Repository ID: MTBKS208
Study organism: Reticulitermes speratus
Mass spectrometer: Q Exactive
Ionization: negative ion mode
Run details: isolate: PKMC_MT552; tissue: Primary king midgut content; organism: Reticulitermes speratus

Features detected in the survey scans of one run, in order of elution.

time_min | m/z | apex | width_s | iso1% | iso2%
25.31 | 334.8643 | 4.2e4 | 12 | - | -
25.31 | 602.7927 | 3.5e4 | 8 | - | -
25.31 | 350.9117 | 3.2e4 | 10 | - | -
25.31 | 305.8608 | 2.8e4 | 11 | - | -
25.31 | 573.7893 | 2.8e4 | 18 | - | -
25.31 | 566.7719 | 2.8e4 | 12 | - | -
25.31 | 498.7838 | 2.8e4 | 8 | - | -
25.31 | 484.7914 | 2.5e4 | 11 | - | -
25.31 | 385.8333 | 2.5e4 | 10 | - | -
25.31 | 481.7924 | 2.4e4 | 7 | - | -
25.31 | 550.7785 | 2.2e4 | 16 | - | -
25.31 | 464.8216 | 2.0e4 | 18 | - | -
25.31 | 248.8874 | 1.9e4 | 64 | - | -
25.31 | 324.9240 | 1.9e4 | 11 | - | -
25.31 | 417.8549 | 1.8e4 | 20 | - | -
25.31 | 447.8649 | 1.7e4 | 15 | - | -
25.31 | 334.8796 | 1.6e4 | 9 | - | -
25.31 | 363.8764 | 1.6e4 | 70 | - | -
25.31 | 420.8198 | 1.5e4 | 22 | - | -
25.34 | 502.8582 | 2.3e4 | 11 | - | -
25.34 | 670.7814 | 1.6e4 | 9 | - | -
25.34 | 388.8412 | 1.5e4 | 42 | - | -
25.36 | 256.9369 | 1.8e4 | 40 | - | -
25.39 | 555.7980 | 1.6e4 | 154 | - | -
25.42 | 491.8257 | 1.7e4 | 29 | - | -
25.42 | 431.8917 | 1.5e4 | 13 | - | -
25.45 | 457.8623 | 1.6e4 | 76 | - | -
25.45 | 376.8912 | 1.6e4 | 15 | - | -
25.45 | 266.9685 | 1.5e4 | 25 | - | -
25.48 | 660.7101 | 1.6e4 | 66 | - | -
25.52 | 442.8829 | 1.4e4 | 48 | - | -
25.55 | 572.7900 | 1.6e4 | 36 | - | -
25.61 | 494.4215 | 2.9e4 | 10 | - | -
25.61 | 420.8922 | 1.4e4 | 28 | - | -
25.63 | 495.2208 | 3.2e4 | 14 | - | -
25.63 | 490.2861 | 1.5e4 | 80 | - | -
25.66 | 470.1976 | 1.9e4 | 14 | - | -
25.66 | 242.1760 | 1.6e4 | 55 | - | -
25.66 | 402.1634 | 1.6e4 | 9 | - | -
25.66 | 383.1897 | 1.4e4 | 7 | - | -
25.69 | 221.9464 | 2.7e4 | 39 | - | -
25.69 | 236.9293 | 2.3e4 | 55 | - | -
25.69 | 591.1206 | 1.5e4 | 9 | - | -
25.72 | 500.7840 | 1.8e4 | 27 | - | -
25.72 | 289.9377 | 1.8e4 | 45 | - | -
25.72 | 371.0045 | 1.7e4 | 142 | - | -
25.72 | 267.8481 | 1.5e4 | 194 | - | -
25.75 | 380.9001 | 1.8e4 | 15 | - | -
25.75 | 452.8468 | 1.6e4 | 42 | - | -
25.86 | 305.9177 | 2.7e4 | 99 | - | -
25.86 | 486.7882 | 1.5e4 | 42 | - | -
25.86 | 271.9215 | 1.5e4 | 70 | - | -
25.89 | 257.9597 | 1.7e4 | 29 | - | -
25.89 | 321.8893 | 1.5e4 | 15 | - | -
25.92 | 439.8881 | 2.8e4 | 72 | - | -
25.95 | 520.8336 | 1.5e4 | 27 | - | -
25.98 | 362.9347 | 1.7e4 | 12 | - | -
25.98 | 342.8545 | 1.5e4 | 56 | - | -
26.01 | 307.8902 | 1.7e4 | 58 | - | -
26.01 | 431.8911 | 1.7e4 | 21 | - | -
26.01 | 421.8417 | 1.6e4 | 50 | - | -
26.05 | 428.8391 | 1.5e4 | 66 | - | -
26.11 | 475.8495 | 1.7e4 | 108 | - | -
26.11 | 614.8293 | 1.6e4 | 23 | - | -
26.14 | 426.9085 | 1.6e4 | 83 | - | -
26.16 | 243.9469 | 1.5e4 | 54 | - | -
26.24 | 304.9585 | 1.5e4 | 119 | - | -
26.27 | 306.9188 | 1.9e4 | 35 | - | -
26.27 | 353.8556 | 1.4e4 | 13 | - | -
26.31 | 520.8333 | 1.4e4 | 46 | - | -
26.31 | 703.2635 | 1.4e4 | 36 | - | -
26.35 | 351.9420 | 1.8e4 | 34 | - | -
26.37 | 542.8223 | 2.2e4 | 51 | - | -
26.37 | 350.8581 | 1.8e4 | 130 | - | -
26.37 | 520.2158 | 1.7e4 | 52 | - | -
26.37 | 405.8493 | 1.7e4 | 54 | - | -
26.37 | 451.8432 | 1.5e4 | 13 | - | -
26.40 | 526.8485 | 1.6e4 | 85 | - | -
26.44 | 475.8118 | 1.7e4 | 163 | - | -
26.44 | 610.8102 | 1.5e4 | 18 | - | -
26.47 | 573.7896 | 1.4e4 | 16 | - | -
26.57 | 376.8913 | 1.7e4 | 70 | - | -
26.57 | 498.7848 | 1.4e4 | 10 | - | -
26.66 | 491.2626 | 3.7e4 | 50 | - | -
26.66 | 422.9450 | 1.9e4 | 76 | - | -
26.69 | 354.9574 | 2.2e4 | 46 | - | -
26.69 | 447.9235 | 1.9e4 | 54 | - | -
26.72 | 257.9597 | 1.9e4 | 123 | - | -
26.72 | 430.8856 | 1.5e4 | 94 | - | -
26.72 | 386.8611 | 1.5e4 | 70 | - | -
26.74 | 309.8605 | 1.9e4 | 17 | - | -
26.74 | 495.8443 | 1.8e4 | 42 | - | -
26.74 | 657.2584 | 1.6e4 | 22 | - | -
26.76 | 496.1575 | 1.5e4 | 34 | - | -
26.79 | 521.2145 | 2.0e4 | 110 | - | -
26.79 | 452.8480 | 1.6e4 | 73 | - | -
26.79 | 488.8792 | 1.5e4 | 71 | - | -
26.79 | 254.9396 | 1.5e4 | 79 | - | -
26.79 | 263.0089 | 1.5e4 | 12 | - | -
26.81 | 414.8618 | 1.5e4 | 8 | - | -
26.87 | 306.9095 | 1.8e4 | 155 | - | -
26.87 | 508.2076 | 1.5e4 | 66 | - | -
26.89 | 483.2633 | 3.2e4 | 25 | - | -
26.89 | 613.2293 | 2.2e4 | 21 | - | -
26.92 | 434.8718 | 3.3e4 | 59 | - | -
26.92 | 660.7090 | 1.5e4 | 17 | - | -
26.95 | 597.2566 | 3.9e4 | 21 | - | -
26.97 | 485.8400 | 1.5e4 | 47 | - | -
27.00 | 443.8659 | 1.6e4 | 36 | - | -
27.00 | 457.8624 | 1.5e4 | 17 | - | -
27.03 | 628.1861 | 2.3e4 | 21 | - | -
27.03 | 601.7946 | 2.3e4 | 204 | - | -
27.03 | 343.0453 | 1.8e4 | 113 | - | -
27.03 | 588.7630 | 1.5e4 | 17 | - | -
27.06 | 599.2324 | 2.8e4 | 24 | - | -
27.06 | 600.2349 | 1.8e4 | 18 | - | -
27.06 | 703.2632 | 1.8e4 | 42 | - | -
27.06 | 411.8820 | 1.5e4 | 157 | - | -
27.09 | 519.2398 | 3.0e4 | 28 | - | -
27.14 | 521.7752 | 2.3e4 | 13 | - | -
27.17 | 530.8666 | 2.9e4 | 76 | - | -
27.23 | 592.8371 | 2.2e4 | 63 | - | -
27.23 | 416.9279 | 1.4e4 | 79 | - | -
27.25 | 465.8202 | 1.6e4 | 147 | - | -
27.36 | 460.8565 | 1.7e4 | 26 | - | -
27.38 | 411.3844 | 2.5e4 | 10 | - | -
27.38 | 572.7902 | 1.6e4 | 131 | - | -
27.41 | 307.8902 | 1.8e4 | 72 | - | -
27.41 | 738.5178 | 1.5e4 | 25 | - | -
27.44 | 602.7939 | 1.8e4 | 116 | - | -
27.46 | 591.7638 | 1.6e4 | 15 | - | -
27.46 | 386.8947 | 1.5e4 | 61 | - | -
27.50 | 522.4521 | 4.2e4 | 9 | - | -
27.50 | 624.7845 | 1.7e4 | 42 | - | -
27.50 | 385.8339 | 1.5e4 | 119 | - | -
27.53 | 243.8799 | 1.5e4 | 34 | - | -
27.55 | 400.9090 | 2.3e4 | 52 | - | -
27.55 | 414.8609 | 1.7e4 | 22 | - | -
27.55 | 398.8866 | 1.6e4 | 12 | - | -
27.55 | 281.8542 | 1.5e4 | 27 | - | -
27.58 | 585.8205 | 1.9e4 | 60 | - | -
27.58 | 511.8184 | 1.7e4 | 20 | - | -
27.58 | 502.8586 | 1.7e4 | 75 | - | -
27.61 | 505.8351 | 1.6e4 | 45 | - | -
27.61 | 570.8450 | 1.5e4 | 23 | - | -
27.63 | 349.8672 | 2.6e4 | 17 | - | -
27.63 | 521.7744 | 2.5e4 | 24 | - | -
27.63 | 459.8049 | 1.9e4 | 34 | - | -
27.63 | 498.7851 | 1.6e4 | 10 | - | -
27.63 | 276.8967 | 1.5e4 | 15 | - | -
27.66 | 300.9622 | 1.7e4 | 12 | - | -
27.66 | 340.8545 | 1.5e4 | 24 | - | -
27.72 | 442.8828 | 1.4e4 | 33 | - | -
27.75 | 333.8946 | 2.3e4 | 60 | - | -
27.75 | 507.8009 | 1.7e4 | 37 | - | -
27.75 | 340.9075 | 1.6e4 | 91 | - | -
27.75 | 520.7772 | 1.6e4 | 29 | - | -
27.77 | 604.7939 | 1.5e4 | 50 | - | -
27.77 | 293.1764 | 1.5e4 | 27 | - | -
27.81 | 520.8326 | 1.6e4 | 45 | - | -
27.81 | 588.7656 | 1.5e4 | 10 | - | -
27.83 | 838.5106 | 1.9e4 | 7 | - | -
27.89 | 425.8630 | 1.9e4 | 17 | - | -
27.92 | 346.1773 | 4.2e4 | 11 | - | -
27.92 | 328.8847 | 1.8e4 | 29 | - | -
27.92 | 490.2863 | 1.5e4 | 124 | - | -
27.98 | 484.8704 | 1.5e4 | 41 | - | -
27.98 | 676.7993 | 1.5e4 | 24 | - | -
28.04 | 660.7098 | 2.5e4 | 42 | - | -
28.09 | 236.9295 | 2.9e4 | 31 | - | -
28.09 | 500.7835 | 1.5e4 | 11 | - | -
28.09 | 434.8931 | 1.5e4 | 63 | - | -
28.09 | 247.8902 | 1.4e4 | 217 | - | -
28.09 | 342.8245 | 1.4e4 | 21 | - | -
28.12 | 233.9466 | 3.0e4 | 66 | - | -
28.12 | 440.7919 | 2.0e4 | 29 | - | -
28.12 | 303.9391 | 1.5e4 | 47 | - | -
28.14 | 348.9401 | 2.3e4 | 17 | - | -
28.14 | 289.9376 | 2.0e4 | 35 | - | -
28.17 | 670.7829 | 1.6e4 | 13 | - | -
28.17 | 404.9184 | 1.5e4 | 57 | - | -
28.17 | 570.8454 | 1.5e4 | 36 | - | -
28.20 | 539.8243 | 2.5e4 | 104 | - | -
28.20 | 558.7964 | 2.0e4 | 108 | - | -
28.22 | 534.8053 | 1.8e4 | 32 | - | -
28.22 | 442.8828 | 1.5e4 | 50 | - | -
28.25 | 296.8823 | 1.8e4 | 110 | - | -
28.25 | 309.8608 | 1.7e4 | 21 | - | -
28.25 | 416.9281 | 1.6e4 | 18 | - | -
28.25 | 273.8932 | 1.5e4 | 241 | - | -
28.42 | 543.2847 | 2.2e4 | 28 | - | -
28.42 | 624.7844 | 1.4e4 | 53 | - | -
28.45 | 409.8677 | 2.9e4 | 395 | - | -
28.45 | 520.7768 | 1.8e4 | 40 | - | -
28.47 | 488.8090 | 3.0e4 | 10 | - | -
28.47 | 515.8534 | 1.5e4 | 43 | - | -
28.47 | 440.9115 | 1.5e4 | 19 | - | -
28.47 | 523.7755 | 1.5e4 | 91 | - | -
28.50 | 426.9086 | 2.2e4 | 23 | - | -
28.50 | 422.9449 | 1.6e4 | 37 | - | -
